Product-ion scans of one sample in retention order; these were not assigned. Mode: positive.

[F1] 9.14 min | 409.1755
391.2921 , 1.00 / 394.3397 , 0.66 / 392.3392 , 0.35 / 327.2552 , 0.22 / 373.3694 , 0.18 / 277.0491 , 0.16 / 366.1244 , 0.12 / 211.0796 , 0.12 / 381.2250 , 0.12 / 336.2410 , 0.11

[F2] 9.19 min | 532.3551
375.1724 , 1.00 / 431.2350 , 0.25 / 319.1095 , 0.14 / 487.3003 , 0.03 / 128.1074 , 0.02

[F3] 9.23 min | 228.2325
210.1226 , 1.00 / 211.1944 , 0.72 / 88.0424 , 0.23 / 135.1621 , 0.21 / 201.1657 , 0.19 / 104.9161 , 0.18 / 128.0755 , 0.16 / 167.9918 , 0.15 / 193.2375 , 0.15 / 172.0598 , 0.13

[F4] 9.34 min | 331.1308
275.0179 , 1.00 / 175.0557 , 0.76 / 231.0694 , 0.42 / 313.2574 , 0.26 / 271.2448 , 0.20 / 227.1171 , 0.15 / 255.0708 , 0.12 / 253.0706 , 0.10 / 276.0527 , 0.09 / 301.2504 , 0.06

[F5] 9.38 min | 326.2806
250.9382 , 1.00 / 204.9865 , 0.92 / 308.2575 , 0.75 / 309.1508 , 0.72 / 207.1016 , 0.62 / 255.2089 , 0.22 / 266.1103 , 0.22 / 267.0085 , 0.21 / 291.2251 , 0.20 / 206.0372 , 0.16

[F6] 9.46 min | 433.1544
377.0763 , 1.00 / 320.9833 , 0.41 / 279.0616 , 0.32 / 388.1645 , 0.20 / 244.9364 , 0.16 / 222.9990 , 0.12 / 335.1895 , 0.11 / 215.1006 , 0.10 / 387.1497 , 0.05 / 378.1793 , 0.05

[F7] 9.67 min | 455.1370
437.0940 , 1.00 / 397.3924 , 0.92 / 409.3627 , 0.81 / 395.3119 , 0.80 / 446.8856 , 0.64 / 411.9793 , 0.44 / 225.0278 , 0.40 / 410.2739 , 0.36 / 381.2777 , 0.35 / 363.2147 , 0.32

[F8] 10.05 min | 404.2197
386.4186 , 1.00 / 387.4019 , 0.95 / 376.4217 , 0.45 / 359.2797 , 0.39 / 341.2104 , 0.33 / 369.0912 , 0.24 / 151.0523 , 0.19 / 302.2796 , 0.19 / 284.2699 , 0.19 / 361.1033 , 0.17

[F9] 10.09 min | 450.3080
392.2982 , 1.00 / 432.3118 , 0.34 / 433.3220 , 0.25 / 394.2770 , 0.18 / 393.1670 , 0.17 / 414.3015 , 0.12 / 316.1129 , 0.11 / 365.2840 , 0.08 / 434.3623 , 0.08 / 405.2924 , 0.08

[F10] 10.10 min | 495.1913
439.1288 , 1.00 / 369.1828 , 0.93 / 495.1912 , 0.82 / 313.1204 , 0.49 / 181.0263 , 0.29 / 283.1097 , 0.19 / 179.0473 , 0.11 / 195.0423 , 0.09 / 127.0155 , 0.07 / 209.0577 , 0.07

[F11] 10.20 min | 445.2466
429.1807 , 1.00 / 427.3721 , 0.15 / 360.2216 , 0.09 / 428.2521 , 0.09 / 385.0912 , 0.08 / 436.8221 , 0.06 / 409.3707 , 0.05 / 333.1735 , 0.04 / 406.4543 , 0.04 / 399.3168 , 0.04

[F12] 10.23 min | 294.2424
294.2410 , 1.00 / 277.2166 , 0.79 / 259.2059 , 0.16 / 249.2215 , 0.11 / 121.1012 , 0.10 / 135.1171 , 0.10 / 187.1485 , 0.09 / 179.1435 , 0.09 / 241.1953 , 0.08 / 107.0854 , 0.08

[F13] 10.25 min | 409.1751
409.1753 , 1.00 / 128.9540 , 0.07 / 374.3036 , 0.06 / 334.7763 , 0.06 / 176.9447 , 0.04 / 346.7301 , 0.04 / 355.4366 , 0.04 / 198.0723 , 0.04 / 402.4319 , 0.04 / 95.8881 , 0.04

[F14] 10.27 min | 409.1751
391.2076 , 1.00 / 392.3047 , 0.21 / 401.0775 , 0.16 / 349.0399 , 0.14 / 365.0230 , 0.13 / 374.3617 , 0.12 / 321.1093 , 0.12 / 255.2385 , 0.11 / 373.2368 , 0.10 / 363.3335 , 0.09

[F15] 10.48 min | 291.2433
273.1549 , 1.00 / 274.2520 , 0.26 / 275.1623 , 0.24 / 217.1691 , 0.19 / 207.1982 , 0.14 / 193.1079 , 0.13 / 235.2246 , 0.12 / 136.9115 , 0.11 / 190.2180 , 0.11 / 246.2275 , 0.11

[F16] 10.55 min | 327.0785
204.9804 , 1.00 / 309.1755 , 0.98 / 251.0082 , 0.27 / 105.0556 , 0.05 / 223.1377 , 0.05 / 281.3215 , 0.04 / 253.1926 , 0.03 / 174.9430 , 0.03 / 249.1903 , 0.03 / 299.1006 , 0.03

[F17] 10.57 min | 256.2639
239.1675 , 1.00 / 238.2219 , 0.63 / 220.1710 , 0.37 / 221.1977 , 0.36 / 203.1923 , 0.13 / 214.1525 , 0.12 / 83.0814 , 0.08 / 196.1458 , 0.07 / 211.2015 , 0.07 / 88.0709 , 0.07

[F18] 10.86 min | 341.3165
219.1416 , 1.00 / 323.2583 , 0.71 / 293.2407 , 0.58 / 324.2781 , 0.38 / 278.2571 , 0.31 / 269.2820 , 0.20 / 196.1207 , 0.17 / 114.0702 , 0.15 / 182.1151 , 0.15 / 294.3343 , 0.12

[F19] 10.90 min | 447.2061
447.2068 , 1.00 / 353.1884 , 0.26 / 391.1437 , 0.15 / 165.0314 , 0.02 / 297.1258 , 0.02 / 128.9539 , 0.02 / 241.0641 , 0.01 / 335.0789 , 0.01 / 149.0221 , 0.01 / 161.0728 , 0.01

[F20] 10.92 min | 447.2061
391.1971 , 1.00 / 353.2253 , 0.61 / 141.0867 , 0.15 / 289.1378 , 0.12 / 431.1786 , 0.11 / 392.2676 , 0.09 / 429.2313 , 0.09 / 354.3327 , 0.08 / 307.1707 , 0.07 / 297.1279 , 0.06

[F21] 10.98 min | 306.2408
288.2439 , 1.00 / 289.2451 , 0.78 / 252.2903 , 0.71 / 161.0399 , 0.19 / 223.0714 , 0.17 / 264.9613 , 0.12 / 232.1756 , 0.11 / 290.2532 , 0.11 / 185.0966 , 0.11 / 167.0983 , 0.11

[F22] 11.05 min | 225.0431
208.9498 , 1.00 / 207.1049 , 0.59 / 179.1713 , 0.20 / 210.9700 , 0.14 / 104.9954 , 0.13 / 151.1066 , 0.10 / 189.1970 , 0.10 / 113.0769 , 0.09 / 123.0433 , 0.08 / 208.1318 , 0.08

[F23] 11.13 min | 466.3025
421.3615 , 1.00 / 319.2898 , 0.36 / 449.3556 , 0.19 / 448.4084 , 0.15 / 392.3290 , 0.05 / 420.5151 , 0.05 / 337.3088 , 0.04 / 382.1158 , 0.04 / 411.1175 , 0.03 / 406.3886 , 0.03

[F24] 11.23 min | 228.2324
210.1887 , 1.00 / 211.2240 , 0.73 / 193.2365 , 0.27 / 201.1805 , 0.25 / 165.0914 , 0.23 / 168.1767 , 0.20 / 110.0791 , 0.14 / 101.9997 , 0.14 / 128.1035 , 0.13 / 192.2018 , 0.11

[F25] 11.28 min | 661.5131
522.4411 , 1.00 / 643.5411 , 0.61 / 474.5035 , 0.19 / 587.5070 , 0.06 / 549.5392 , 0.06 / 644.5026 , 0.03 / 614.7477 , 0.02

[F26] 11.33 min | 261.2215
243.1749 , 1.00 / 163.0744 , 0.18 / 149.0493 , 0.14 / 135.0148 , 0.10 / 177.1117 , 0.08 / 173.0712 , 0.07 / 161.0606 , 0.07 / 233.1774 , 0.06 / 121.0271 , 0.06 / 147.0715 , 0.05

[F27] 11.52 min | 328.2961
292.2250 , 1.00 / 326.2082 , 0.41 / 226.8863 , 0.41 / 98.9839 , 0.41 / 128.9035 , 0.09 / 303.9316 , 0.08 / 206.1225 , 0.07

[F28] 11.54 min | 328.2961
292.2412 , 1.00 / 310.2686 , 0.89 / 209.0740 , 0.64 / 253.0375 , 0.47 / 251.0405 , 0.46 / 311.2758 , 0.35 / 252.0452 , 0.25 / 197.1247 , 0.12 / 293.2202 , 0.10 / 247.0402 , 0.10

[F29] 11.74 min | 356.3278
338.2546 , 1.00 / 256.2485 , 0.37 / 270.9730 , 0.16 / 339.2803 , 0.16 / 310.2711 , 0.15 / 318.2978 , 0.14 / 190.1611 , 0.13 / 325.1513 , 0.12 / 326.1066 , 0.12 / 216.1216 , 0.11

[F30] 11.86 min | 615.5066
531.1508 , 1.00 / 598.4527 , 0.55 / 502.3995 , 0.53 / 597.3978 , 0.45 / 528.3073 , 0.37 / 564.7517 , 0.24 / 320.3759 , 0.24 / 555.4392 , 0.23 / 599.5760 , 0.22 / 558.3882 , 0.22

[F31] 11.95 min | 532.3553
375.1723 , 1.00 / 431.2347 , 0.86 / 487.2974 , 0.31 / 532.3557 , 0.05 / 319.1089 , 0.03

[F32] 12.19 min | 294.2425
294.2411 , 1.00 / 277.2167 , 0.85 / 170.1179 , 0.32 / 259.2062 , 0.12 / 151.1120 , 0.10 / 152.1074 , 0.09 / 241.1957 , 0.07 / 161.1326 , 0.07 / 107.0856 , 0.06 / 231.2114 , 0.06

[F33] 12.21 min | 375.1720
319.1098 , 1.00 / 375.1727 , 0.96 / 263.0471 , 0.25

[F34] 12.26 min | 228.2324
211.1758 , 1.00 / 210.1090 , 0.95 / 193.1823 , 0.32 / 186.1990 , 0.27 / 170.0890 , 0.17 / 187.2321 , 0.16 / 214.1112 , 0.14 / 149.1836 , 0.13 / 168.1559 , 0.12 / 128.1252 , 0.08

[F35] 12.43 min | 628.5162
516.4570 , 1.00 / 489.4309 , 0.24 / 517.4850 , 0.20 / 611.4191 , 0.10 / 490.5069 , 0.06 / 531.4124 , 0.03 / 610.3779 , 0.03 / 140.1345 , 0.03 / 377.3411 , 0.02

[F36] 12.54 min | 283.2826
266.2513 , 1.00 / 248.2754 , 0.56 / 265.1834 , 0.17 / 247.3063 , 0.04 / 150.1378 , 0.04 / 199.1801 , 0.04 / 227.1844 , 0.03 / 267.2177 , 0.03 / 171.1521 , 0.02 / 223.2373 , 0.02

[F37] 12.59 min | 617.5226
532.3834 , 1.00 / 559.4871 , 0.91 / 600.5018 , 0.85 / 599.6918 , 0.61 / 533.2323 , 0.58 / 573.1016 , 0.17 / 557.2711 , 0.17 / 491.4685 , 0.17 / 574.4793 , 0.16 / 347.3775 , 0.15

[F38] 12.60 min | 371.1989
315.1364 , 1.00 / 371.1979 , 0.11 / 175.0159 , 0.11 / 231.0786 , 0.10 / 195.0366 , 0.07 / 259.0737 , 0.07

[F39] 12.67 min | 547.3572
487.4129 , 1.00 / 530.4548 , 0.24 / 486.7206 , 0.21 / 529.5370 , 0.20 / 392.2973 , 0.09 / 362.2268 , 0.08 / 207.9569 , 0.07 / 419.2126 , 0.07 / 488.6725 , 0.06 / 538.6292 , 0.06

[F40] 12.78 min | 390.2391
306.1882 , 1.00 / 307.1635 , 0.18 / 362.3034 , 0.05 / 223.1303 , 0.04

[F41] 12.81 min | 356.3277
318.3088 , 1.00 / 338.3698 , 0.69 / 234.1909 , 0.43 / 339.3109 , 0.27 / 233.1774 , 0.24 / 299.2705 , 0.21 / 268.1081 , 0.21 / 284.3196 , 0.20 / 319.3466 , 0.19 / 270.9837 , 0.18

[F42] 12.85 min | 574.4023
487.4091 , 1.00 / 556.2744 , 0.99 / 557.2595 , 0.62 / 295.3004 , 0.53 / 531.2176 , 0.46 / 389.2361 , 0.44 / 490.5560 , 0.42 / 539.4733 , 0.37 / 529.4228 , 0.34 / 471.4255 , 0.32

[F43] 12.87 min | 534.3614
489.3923 , 1.00 / 488.3936 , 0.24 / 433.2913 , 0.18 / 432.3211 , 0.09 / 517.4671 , 0.02

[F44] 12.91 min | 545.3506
527.6351 , 1.00 / 528.3120 , 0.41 / 471.3263 , 0.39 / 448.8439 , 0.36 / 489.1498 , 0.34 / 429.3829 , 0.32 / 346.4089 , 0.25 / 459.3967 , 0.24 / 263.2181 , 0.24 / 536.9412 , 0.23

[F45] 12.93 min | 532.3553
376.1756 , 1.00 / 375.1724 , 0.50 / 432.2385 , 0.30 / 320.1132 , 0.12 / 319.1096 , 0.10 / 431.2351 , 0.08 / 488.3010 , 0.04

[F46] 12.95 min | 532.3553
488.3667 , 1.00 / 432.3063 , 0.21 / 487.4554 , 0.16 / 431.2924 , 0.06

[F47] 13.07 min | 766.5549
375.1724 , 1.00 / 319.1096 , 0.28 / 431.2346 , 0.11 / 263.0465 , 0.04

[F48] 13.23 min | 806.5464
320.2814 , 1.00 / 509.3557 , 0.54 / 607.6296 , 0.12 / 788.7344 , 0.06 / 719.6215 , 0.05 / 621.7542 , 0.05 / 606.6593 , 0.03 / 789.4913 , 0.02 / 788.1195 , 0.02 / 720.6053 , 0.02

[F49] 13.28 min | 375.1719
319.1097 , 1.00 / 375.1727 , 0.59 / 263.0472 , 0.47

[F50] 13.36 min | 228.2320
210.1172 , 1.00 / 211.1656 , 0.70 / 192.2015 , 0.34 / 193.1546 , 0.29 / 170.0174 , 0.13 / 186.2258 , 0.12 / 88.0682 , 0.11 / 199.1691 , 0.11 / 114.0117 , 0.11 / 100.0630 , 0.08

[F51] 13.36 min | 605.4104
265.2523 , 1.00 / 95.0855 , 0.88 / 135.1175 , 0.67 / 97.1011 , 0.61 / 109.1013 , 0.57 / 121.1019 , 0.48 / 553.2443 , 0.38 / 485.2053 , 0.33 / 597.2427 , 0.33 / 279.8302 , 0.32

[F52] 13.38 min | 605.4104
547.3919 , 1.00 / 546.3798 , 0.22 / 587.4783 , 0.05 / 545.5494 , 0.04 / 588.3160 , 0.03 / 265.3054 , 0.03 / 267.3050 , 0.03 / 363.4250 , 0.02

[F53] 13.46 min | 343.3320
280.2160 , 1.00 / 325.2796 , 0.43 / 307.2563 , 0.10 / 326.1217 , 0.07 / 301.1656 , 0.06 / 223.0324 , 0.06 / 287.3467 , 0.04 / 283.0421 , 0.04 / 243.0643 , 0.03 / 285.1412 , 0.03

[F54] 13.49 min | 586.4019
568.7512 , 1.00 / 569.6857 , 0.72 / 526.4107 , 0.57 / 487.3564 , 0.48 / 577.7491 , 0.23 / 195.2435 , 0.13 / 252.1950 , 0.12 / 528.4542 , 0.11 / 545.3035 , 0.11 / 547.3810 , 0.11

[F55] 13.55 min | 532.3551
375.1723 , 1.00 / 431.2348 , 0.90 / 487.2974 , 0.33 / 532.3556 , 0.06 / 319.1096 , 0.04

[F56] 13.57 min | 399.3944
199.0733 , 1.00 / 299.1620 , 0.30 / 143.0106 , 0.14 / 101.0960 , 0.12 / 98.9842 , 0.05 / 200.2016 , 0.05 / 124.9997 , 0.04 / 243.0989 , 0.03

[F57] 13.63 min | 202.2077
184.9138 , 1.00 / 118.0273 , 0.82 / 103.1185 , 0.60 / 130.1304 , 0.56 / 131.1553 , 0.51 / 88.0601 , 0.49 / 96.9487 , 0.42 / 116.1230 , 0.37 / 182.0869 , 0.20 / 98.0923 , 0.20

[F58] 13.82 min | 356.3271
286.0071 , 1.00 / 318.2393 , 0.87 / 221.8283 , 0.68 / 204.2315 , 0.65 / 308.7986 , 0.63 / 164.0863 , 0.58 / 227.8478 , 0.58

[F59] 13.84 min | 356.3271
338.2125 , 1.00 / 338.9577 , 0.52 / 284.3432 , 0.40 / 311.2295 , 0.38 / 283.1826 , 0.34 / 296.1222 , 0.30 / 268.0572 , 0.27 / 300.1978 , 0.27 / 313.2406 , 0.26 / 318.1975 , 0.19

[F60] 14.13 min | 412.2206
355.1507 , 1.00 / 356.1583 , 0.79 / 412.2207 , 0.72 / 313.1525 , 0.20 / 369.2153 , 0.05 / 257.0900 , 0.04

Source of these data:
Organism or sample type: Homo sapiens
Mass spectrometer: LTQ Orbitrap Velos
Treatment: mock infection
Material: Calu-3 2B4 cells
Method: lipidomics, positive mode
Time: 7 hours
Data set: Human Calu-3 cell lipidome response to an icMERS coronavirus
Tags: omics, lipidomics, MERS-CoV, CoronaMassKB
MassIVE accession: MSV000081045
